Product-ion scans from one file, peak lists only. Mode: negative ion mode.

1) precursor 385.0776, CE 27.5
-----
67.0176;4
72.9917;4
85.0282;25
87.0076;8
93.0334;32
109.0283;5
111.0440;5
121.0285;12
137.0235;13
139.0391;19
149.0235;30
165.0187;8
167.0341;12
173.0447;19
191.0554;100
192.0591;5
193.0136;28
385.0765;14
-----

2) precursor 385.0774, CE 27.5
-----
57.0332;14
59.0125;7
85.0282;100
129.0182;6
134.0362;5
147.0291;8
191.0191;21
209.0298;10
-----

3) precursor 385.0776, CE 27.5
-----
57.0333;13
59.0125;7
71.0125;5
85.0282;100
111.0076;5
129.0184;9
134.0362;5
147.0290;8
191.0192;21
205.0350;5
209.0298;10
223.0454;23
-----

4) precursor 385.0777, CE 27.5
-----
57.0332;16
59.0125;8
85.0283;100
129.0185;5
134.0366;5
147.0289;6
191.0191;17
191.0555;4
209.0298;7
223.0460;6
-----

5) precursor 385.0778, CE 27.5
-----
57.0333;11
59.0125;9
71.0126;9
85.0283;100
111.0078;5
129.0183;8
133.0134;5
134.0365;4
147.0289;7
149.0237;7
164.0471;7
191.0190;22
209.0297;47
223.0426;13
223.0618;6
-----

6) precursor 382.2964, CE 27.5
-----
59.0126;100
-----

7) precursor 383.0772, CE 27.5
-----
121.0284;100
191.0343;9
225.0551;8
295.0606;12
311.0926;14
313.0717;20
339.0873;16
383.0769;24
-----

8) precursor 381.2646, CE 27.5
-----
78.9578;18
152.9949;35
170.0579;4
217.0027;7
277.1808;81
278.1837;7
279.1966;27
295.1913;100
296.1943;10
363.2541;16
381.2637;5
-----

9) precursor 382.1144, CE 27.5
-----
59.0125;11
71.0125;9
75.0075;19
85.0283;4
87.0075;15
89.0234;5
101.0232;5
115.0543;8
130.0651;8
132.0445;28
158.0603;100
159.0636;5
202.0504;46
220.0610;10
237.0612;8
249.0610;10
382.1144;46
-----

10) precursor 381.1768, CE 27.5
-----
59.0125;100
71.0126;5
83.0128;7
89.0232;5
96.9588;5
99.0077;7
111.0076;17
133.0289;8
134.0367;19
177.0186;84
178.0219;4
193.0499;14
279.1432;5
-----

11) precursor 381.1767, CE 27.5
-----
59.0125;100
96.9590;14
-----

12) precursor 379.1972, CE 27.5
-----
59.0125;100
-----

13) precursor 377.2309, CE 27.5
-----
59.0125;24
171.1019;34
277.2173;40
278.2203;4
295.2278;100
296.2317;10
317.2099;30
377.2279;19
-----

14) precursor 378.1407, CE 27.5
-----
59.0125;100
-----

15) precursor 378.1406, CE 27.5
-----
59.0125;100
-----

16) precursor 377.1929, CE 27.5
-----
59.0125;100
71.0125;9
85.0283;6
101.0232;5
113.0233;8
173.1287;15
317.1717;10
335.1821;7
-----

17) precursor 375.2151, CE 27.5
-----
57.0332;7
59.0125;35
113.0962;24
171.1018;6
217.0025;6
275.2019;9
293.2123;96
294.2154;9
315.1941;100
316.1970;7
331.1382;6
345.1531;27
346.1559;6
-----

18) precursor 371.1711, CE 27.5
-----
59.0125;100
207.1385;7
-----

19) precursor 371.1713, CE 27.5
-----
59.0125;100
207.1386;6
-----

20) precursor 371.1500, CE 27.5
-----
59.0125;5
91.0541;15
109.0284;32
121.0285;31
135.0442;100
136.0473;4
137.0232;5
147.0442;8
150.0314;5
151.0391;4
164.0470;39
165.0550;7
179.0706;13
191.0707;11
235.0974;10
249.1130;9
301.1081;11
371.1506;10
-----

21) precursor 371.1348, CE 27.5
-----
59.0125;100
-----

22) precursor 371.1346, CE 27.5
-----
59.0125;100
85.0279;4
121.0287;4
191.0549;13
-----

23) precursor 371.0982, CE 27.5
-----
59.0125;4
69.0333;15
97.0283;8
107.0127;10
125.0235;26
135.0078;14
151.0028;17
166.0264;100
167.0341;26
371.0988;8
-----

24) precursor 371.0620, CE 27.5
-----
57.0333;6
59.0125;7
71.0126;9
85.0283;49
87.0076;5
93.0334;10
135.0442;40
173.0449;20
179.0342;4
191.0197;11
191.0555;100
209.0298;86
353.0880;5
-----

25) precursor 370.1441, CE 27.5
-----
80.9639;100
186.0223;26
271.0758;24
370.1440;14
-----

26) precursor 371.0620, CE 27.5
-----
57.0333;13
59.0125;12
71.0126;17
85.0283;100
87.0076;6
89.0231;10
93.0333;5
133.0137;10
135.0442;16
173.0444;10
191.0190;16
191.0555;22
209.0298;90
-----

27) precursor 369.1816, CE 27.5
-----
59.0125;6
85.0284;6
97.0646;11
109.0284;6
119.0496;5
125.0959;6
135.0804;9
197.0273;7
277.1805;12
293.2125;82
294.2151;6
295.0610;5
305.1749;10
311.2227;100
312.2253;10
333.2042;58
334.2038;9
369.1798;89
-----

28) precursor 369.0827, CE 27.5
-----
55.0176;4
57.0332;20
71.0125;6
83.0125;9
85.0283;100
101.0234;5
111.0077;24
119.0494;9
129.0183;41
163.0391;9
191.0551;4
205.0347;24
223.0455;40
-----

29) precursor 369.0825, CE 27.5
-----
57.0332;5
67.0175;5
85.0283;32
87.0074;7
93.0334;23
111.0079;8
123.0442;25
129.0184;12
133.0285;10
173.0446;39
177.0187;9
191.0554;100
192.0581;5
195.0293;18
205.0347;10
223.0453;31
369.0823;32
-----

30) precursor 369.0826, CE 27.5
-----
57.0333;11
71.0126;5
83.0127;7
85.0283;75
101.0232;5
111.0076;21
119.0491;5
129.0183;34
163.0390;4
173.0446;13
191.0552;7
205.0346;28
223.0455;100
224.0485;5
-----

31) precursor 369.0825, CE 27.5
-----
57.0333;19
71.0124;8
83.0126;11
85.0282;100
93.0334;7
101.0232;5
111.0076;24
119.0490;10
123.0443;5
129.0184;32
133.0284;12
163.0391;8
191.0555;16
205.0349;18
223.0455;29
-----

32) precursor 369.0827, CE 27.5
-----
55.0176;5
57.0333;19
59.0125;7
71.0125;9
83.0126;15
85.0283;100
101.0234;8
111.0077;35
119.0492;15
129.0184;31
163.0395;11
165.0549;5
205.0347;28
223.0455;81
-----

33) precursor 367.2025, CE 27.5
-----
105.0699;8
149.0599;100
150.0634;4
367.2025;21
-----

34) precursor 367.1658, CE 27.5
-----
59.0125;9
96.9588;6
99.1340;3
111.0803;13
121.0284;8
149.0602;6
151.0391;4
169.1224;4
197.1177;55
211.1335;5
219.0997;7
269.0800;12
291.1951;8
309.2071;35
310.2094;5
331.1875;4
343.1180;4
367.1641;100
-----

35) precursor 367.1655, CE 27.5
-----
59.0125;5
74.9606;3
96.9587;3
119.0855;8
137.0961;13
171.1017;40
172.1055;3
185.1174;8
201.1124;4
207.1000;6
229.0485;8
273.1844;4
291.1966;13
293.2123;4
309.2067;27
313.1792;8
331.1786;3
367.1652;100
-----

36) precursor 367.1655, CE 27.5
-----
97.0283;12
111.0440;5
123.0805;4
151.1117;5
221.1174;5
247.2065;8
261.1102;5
262.1186;94
263.1228;4
291.1969;100
292.1999;6
293.2122;8
309.2072;69
310.2104;7
331.1892;71
332.1906;7
367.1653;75
-----

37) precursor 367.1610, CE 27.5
-----
55.0175;6
59.0125;34
71.0125;52
73.0283;32
83.0126;14
85.0282;31
89.0231;11
99.0076;15
101.0232;67
113.0234;24
159.0289;5
161.0446;22
191.0557;5
235.1182;100
236.1225;5
367.1607;93
-----

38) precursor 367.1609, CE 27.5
-----
59.0126;53
71.0126;55
73.0282;31
83.0124;12
85.0283;44
89.0232;13
93.0333;14
99.0078;14
101.0233;54
113.0234;23
119.0493;10
134.0364;35
149.0234;12
161.0449;25
191.0555;33
193.0503;35
235.1182;100
367.1608;99
-----

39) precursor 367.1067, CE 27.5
-----
96.9589;100
367.1064;11
-----

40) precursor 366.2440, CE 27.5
-----
146.0603;4
148.0759;51
149.0794;2
366.2438;100
-----

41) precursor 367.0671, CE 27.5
-----
57.0332;12
59.0125;17
67.0175;7
71.0125;11
85.0282;69
93.0333;44
96.9590;13
111.0077;9
111.0440;9
117.0332;9
119.0492;22
129.0183;21
134.0363;100
163.0391;17
173.0448;97
191.0191;18
191.0553;24
193.0499;80
-----

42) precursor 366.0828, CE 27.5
-----
132.0446;6
159.0317;22
160.0395;100
161.0434;4
204.0297;8
322.0931;18
366.0831;14
-----

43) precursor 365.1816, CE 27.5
-----
59.0125;100
306.1347;8
-----

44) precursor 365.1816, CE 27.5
-----
59.0125;29
71.0126;19
72.9918;2
83.0126;2
85.0282;5
89.0232;16
96.9589;5
101.0232;13
113.0235;7
119.0339;6
127.1122;3
155.1070;2
157.1226;18
185.1181;3
199.1339;2
203.1283;48
204.1314;3
365.1815;100
-----

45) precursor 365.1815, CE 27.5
-----
59.0125;35
71.0125;19
72.9917;2
85.0282;5
89.0231;15
96.9589;8
101.0232;13
113.0232;6
119.0339;5
142.0652;5
155.1068;2
157.1225;15
167.0339;2
185.1175;3
186.0550;2
203.1282;45
204.1313;2
365.1813;100
-----

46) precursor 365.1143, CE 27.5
-----
59.0125;4
74.0235;5
86.0235;12
112.0029;10
117.0335;19
119.0492;78
131.0368;8
132.0446;18
144.0447;14
145.0286;100
157.0763;74
158.0603;9
162.0551;8
188.0714;5
201.0662;9
219.0770;84
365.1142;38
-----

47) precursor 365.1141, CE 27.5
-----
59.0125;11
71.0125;5
86.0235;16
112.0027;13
117.0335;12
119.0492;51
131.0367;5
132.0444;17
144.0447;13
145.0285;100
157.0762;33
158.0604;7
201.0667;6
219.0769;75
220.0809;5
224.0710;10
293.0942;5
365.1140;60
-----

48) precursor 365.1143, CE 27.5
-----
119.0491;100
131.0366;6
132.0445;9
145.0287;15
157.0762;6
158.0603;7
162.0551;18
201.0663;7
219.0771;10
365.1140;40
-----

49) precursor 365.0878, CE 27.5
-----
119.0491;16
145.0285;21
157.0762;15
158.0365;15
159.0443;5
202.0265;100
203.0318;7
219.0770;17
365.0850;32
-----

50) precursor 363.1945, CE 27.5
-----
53.0002;11
59.0126;26
119.0856;87
125.0962;40
201.1124;46
213.1127;26
289.1809;44
309.2061;16
313.8690;11
327.2173;100
-----

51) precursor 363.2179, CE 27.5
-----
150.0678;24
162.0678;100
163.0749;11
176.0835;8
177.0913;64
185.1176;33
345.2070;23
363.2175;11
-----

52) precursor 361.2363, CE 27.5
-----
59.0126;21
279.2330;100
280.2361;11
361.2349;12
-----

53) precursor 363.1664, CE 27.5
-----
59.0126;100
-----

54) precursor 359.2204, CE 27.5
-----
59.0125;24
277.2173;100
278.2210;8
359.2204;13
-----

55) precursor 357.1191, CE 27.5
-----
59.0125;6
123.0441;96
153.0549;100
154.0585;4
-----

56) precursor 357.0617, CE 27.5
-----
121.0285;100
181.0652;7
225.0553;6
313.0717;7
357.0617;23
-----

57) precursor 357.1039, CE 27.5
-----
57.0329;6
59.0125;41
71.0126;32
72.9918;9
75.0074;54
85.0282;22
87.0074;19
89.0232;26
99.0075;10
101.0233;18
108.9007;7
111.0078;7
113.0232;11
129.0183;22
141.0178;7
159.0290;8
191.0543;5
357.1039;100
-----

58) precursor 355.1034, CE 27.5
-----
59.0125;11
71.0125;7
85.0283;13
93.0335;5
132.0207;16
134.0363;24
149.0598;6
160.0157;64
175.0393;100
176.0428;5
178.0264;6
191.0555;39
192.0589;32
193.0476;17
193.0602;44
217.0505;5
355.1031;6
-----

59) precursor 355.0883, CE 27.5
-----
59.0126;89
71.0126;100
72.9919;62
73.0281;16
75.0074;14
85.0282;40
87.0075;49
89.0233;61
95.0126;13
101.0232;52
103.0024;13
105.0181;13
113.0233;58
115.0025;15
119.0341;13
175.0240;69
179.0554;10
355.0879;68
-----

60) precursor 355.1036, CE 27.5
-----
59.0126;10
71.0126;5
132.0207;15
134.0363;10
160.0157;72
175.0393;100
176.0428;6
193.0497;16
217.0505;5
-----

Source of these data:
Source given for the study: Artocarpus heterophyllus
Instrument: Q Exactive
Project: Reference metabolome of Artocarpus heterophyllus, several tissues, redundant spectra removed
